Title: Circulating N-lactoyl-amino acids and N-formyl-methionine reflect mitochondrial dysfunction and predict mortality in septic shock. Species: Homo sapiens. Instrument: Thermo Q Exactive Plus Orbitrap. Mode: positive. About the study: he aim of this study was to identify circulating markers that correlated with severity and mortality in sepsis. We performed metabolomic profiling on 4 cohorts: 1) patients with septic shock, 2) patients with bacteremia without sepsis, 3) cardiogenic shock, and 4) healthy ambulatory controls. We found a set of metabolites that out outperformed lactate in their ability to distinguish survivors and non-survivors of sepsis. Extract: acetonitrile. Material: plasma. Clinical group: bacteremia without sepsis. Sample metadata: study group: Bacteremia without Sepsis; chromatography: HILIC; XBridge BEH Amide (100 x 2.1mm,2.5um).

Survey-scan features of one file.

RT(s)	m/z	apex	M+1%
84	75.055	3.3e5	-
86	80.049	6.9e5	-
86	72.081	4.4e5	-
86	156.102	6.1e4	-
87	249.160	9.6e5	-
87	185.115	8.4e5	-
87	284.116	7.8e5	-
87	93.070	6.7e5	-
87	285.124	5.2e5	-
87	309.112	4.5e5	-
87	142.123	4.4e5	-
87	96.044	4.3e5	-
87	166.086	3.9e5	-
87	130.086	3.0e5	-
87	140.107	1.2e5	-
88	581.239	9.9e5	-
88	172.133	8.0e5	-
88	338.217	6.0e5	-
88	283.108	6.0e5	-
88	252.028	5.7e5	-
88	273.054	5.5e5	-
88	118.065	3.4e5	-
88	182.081	1.9e5	-
88	209.154	1.6e5	-
88	128.107	1.6e5	-
88	151.099	1.4e5	-
89	92.731	9.2e5	-
89	149.117	8.5e5	-
89	830.568	7.8e5	53
89	262.038	6.9e5	-
89	251.185	5.5e5	-
89	816.590	5.4e5	-
89	363.216	4.7e5	-
89	321.191	4.4e5	-
89	764.558	4.3e5	-
89	325.248	3.6e5	-
89	85.173	3.0e5	-
89	227.164	2.9e5	-
89	181.101	2.8e5	-
89	279.064	2.5e5	-
90	80.049	8.7e5	-
90	792.552	8.7e5	51
90	301.191	7.3e5	23
90	89.952	7.0e5	-
90	378.111	5.7e5	-
90	88.288	4.6e5	-
90	377.254	4.5e5	-
90	748.526	3.4e5	49
90	195.639	3.1e5	-
90	750.544	3.1e5	-
90	840.621	2.8e5	-
90	848.652	2.6e5	-
90	122.096	1.4e5	-
91	84.619	1.1e6	-
91	87.286	8.2e5	-
91	770.565	6.6e5	43
91	754.539	5.2e5	42
91	110.060	4.7e5	-
91	86.096	3.8e5	-
91	778.537	3.4e5	77
91	71.072	1.5e5	-
93	87.510	8.1e5	-
93	86.949	6.5e5	-
93	766.537	5.1e5	44
93	394.222	4.2e5	-
93	82.052	3.6e5	-
93	87.060	2.6e5	-
93	81.045	2.6e5	-
93	757.876	1.8e5	-
93	140.011	1.2e5	-
94	125.000	7.6e5	-
94	135.102	6.9e5	-
94	189.639	5.2e5	28
94	81.393	4.6e5	-
94	184.068	4.1e5	-
94	773.622	2.4e5	-
94	111.117	2.3e5	-
94	189.890	2.2e5	-
94	81.504	1.9e5	-
95	193.143	7.1e5	-
95	740.523	6.4e5	66
95	84.731	4.7e5	-
95	130.065	4.6e5	-
95	718.573	4.4e5	50
95	194.139	2.9e5	-
95	117.091	2.9e5	-
95	718.537	2.5e5	-
95	177.112	2.3e5	-
95	292.202	2.3e5	-
95	81.617	2.0e5	-
95	203.082	2.0e5	-
96	189.064	6.2e5	-
96	716.522	5.8e5	-
96	256.300	5.6e5	-
96	159.102	4.4e5	-
96	720.552	3.9e5	-
96	772.548	3.8e5	51
96	777.583	2.8e5	-
96	143.107	2.7e5	-
96	720.587	2.3e5	-
96	196.085	1.5e5	-
96	170.056	1.4e5	-
96	717.557	1.2e5	-
96	87.622	1.2e5	-
97	774.563	9.5e5	44
97	785.648	8.5e5	49
97	759.629	7.6e5	-
97	396.311	6.3e5	-
97	151.099	5.9e5	-
97	362.117	5.8e5	-
97	727.574	5.6e5	-
97	760.641	5.1e5	-
97	332.140	4.2e5	-
97	429.377	3.6e5	-
97	627.534	3.6e5	-
97	772.619	3.5e5	-
97	422.326	3.3e5	-
97	78.285	3.3e5	-
97	386.326	3.3e5	-
97	158.118	3.2e5	-
97	165.112	2.7e5	-
97	807.634	2.6e5	-
97	799.667	2.6e5	30
97	905.594	2.4e5	-
97	78.061	2.3e5	-
97	674.530	2.2e5	-
97	755.606	2.1e5	-
97	687.543	1.8e5	-
97	75.059	1.7e5	-
97	581.292	1.3e5	-
97	300.289	1.2e5	-
97	199.108	9.7e4	-
98	816.621	7.5e5	58
98	818.637	3.3e5	53
98	157.084	2.7e5	-
98	464.283	2.3e5	-
98	316.112	2.0e5	-
98	517.330	1.9e5	-
98	589.301	1.7e5	-
98	715.574	1.6e5	-
98	380.361	1.2e5	-
98	136.076	1.2e5	-
98	540.498	9.1e4	-
98	196.154	7.5e4	-
99	80.049	9.6e5	-
99	480.345	7.2e5	33
99	179.128	5.2e5	-
99	581.239	3.7e5	-
99	550.386	3.0e5	-
99	300.134	2.7e5	-
99	284.116	2.0e5	-
99	130.086	2.0e5	-
99	366.235	9.5e4	-
101	246.079	4.6e5	-
101	392.279	3.5e5	-
101	128.107	1.9e5	-
101	382.295	1.0e5	-
101	224.186	9.4e4	-
101	95.085	7.5e4	-
101	538.387	6.7e4	-
102	570.356	6.4e5	45
102	548.371	1.8e5	-
102	248.076	1.4e5	-
102	85.028	1.1e5	-
102	506.360	1.0e5	-
102	536.371	9.9e4	-
102	582.423	9.9e4	-
102	97.040	7.9e4	-
102	161.117	6.5e4	-
102	347.124	4.7e4	-
103	356.279	1.1e6	22
103	366.264	5.4e5	-
103	438.297	2.1e5	-
103	580.409	1.6e5	-
103	444.369	1.3e5	-
103	269.043	6.1e4	-
103	154.086	5.4e4	-
104	508.376	7.5e5	33
104	442.352	3.7e5	20
104	302.215	3.5e5	-
104	104.107	3.3e5	-
104	508.340	3.0e5	31
104	313.143	2.6e5	-
104	528.310	2.4e5	-
104	578.390	2.3e5	-
104	124.083	2.0e5	-
104	780.456	1.8e5	-
104	743.291	1.3e5	-
104	280.263	6.5e4	-
104	317.114	6.0e4	-
105	416.316	1.0e6	30
105	554.393	8.1e5	32
105	991.672	6.7e5	51
105	166.050	3.7e5	-
105	844.653	1.3e5	-
105	148.039	1.2e5	-
105	478.331	1.1e5	-
107	480.309	8.7e5	23
107	482.360	6.7e5	26
107	175.087	6.5e5	13
